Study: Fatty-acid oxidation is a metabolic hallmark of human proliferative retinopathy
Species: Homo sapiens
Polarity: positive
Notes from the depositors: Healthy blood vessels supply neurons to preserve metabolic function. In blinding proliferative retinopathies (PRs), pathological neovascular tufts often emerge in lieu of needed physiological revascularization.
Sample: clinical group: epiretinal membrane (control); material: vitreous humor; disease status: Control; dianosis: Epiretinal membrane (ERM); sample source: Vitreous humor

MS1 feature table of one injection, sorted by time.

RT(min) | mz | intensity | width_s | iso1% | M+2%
6.09 | 148.004 | 4.0e5 | 5 | - | -
6.09 | 295.151 | 3.5e5 | 4 | 12 | -
6.09 | 103.956 | 3.2e5 | 9 | - | -
6.09 | 162.041 | 1.4e5 | 4 | - | -
6.09 | 108.011 | 1.3e5 | 4 | - | -
6.09 | 261.971 | 7.3e4 | 5 | - | -
6.09 | 295.001 | 6.1e4 | 4 | - | -
6.09 | 381.080 | 1.2e5 | 6 | - | -
6.09 | 214.094 | 1.0e5 | 17 | - | -
6.09 | 374.941 | 9.1e4 | 4 | - | -
6.09 | 420.015 | 9.1e4 | 3 | - | -
6.09 | 463.979 | 7.5e4 | 4 | - | -
6.09 | 360.150 | 6.5e4 | 8 | - | -
6.09 | 162.128 | 6.4e4 | 4 | - | -
6.09 | 441.997 | 6.3e4 | 3 | - | -
6.09 | 325.113 | 6.2e4 | 8 | - | -
6.09 | 280.091 | 4.9e4 | 3 | - | -
6.09 | 215.158 | 4.7e4 | 4 | - | -
6.10 | 182.190 | 2.6e5 | 4 | 16 | -
6.10 | 316.983 | 2.1e5 | 4 | - | -
6.10 | 327.207 | 1.0e5 | 4 | 26 | -
6.10 | 206.139 | 7.4e4 | 15 | - | -
6.10 | 227.944 | 7.1e4 | 6 | - | -
6.11 | 123.055 | 9.8e4 | 3 | - | -
6.11 | 512.102 | 8.1e4 | 5 | - | -
6.11 | 285.903 | 5.7e4 | 8 | - | -
6.11 | 185.960 | 5.3e4 | 6 | - | -
6.11 | 327.337 | 5.2e4 | 4 | - | -
6.12 | 615.456 | 1.3e5 | 5 | 88 | -
6.12 | 262.238 | 1.1e5 | 5 | - | -
6.12 | 77.039 | 6.8e4 | 2 | - | -
6.12 | 287.900 | 5.5e4 | 6 | - | -
6.12 | 305.084 | 5.4e4 | 6 | - | -
6.13 | 157.170 | 9.8e4 | 20 | - | -
6.13 | 392.288 | 8.1e4 | 69 | - | -
6.13 | 127.075 | 5.2e4 | 29 | - | -
6.13 | 311.197 | 4.9e4 | 3 | - | -
6.14 | 101.071 | 6.3e5 | 7 | - | -
6.14 | 228.269 | 5.7e5 | 4 | 18 | -
6.14 | 300.290 | 1.3e5 | 4 | - | -
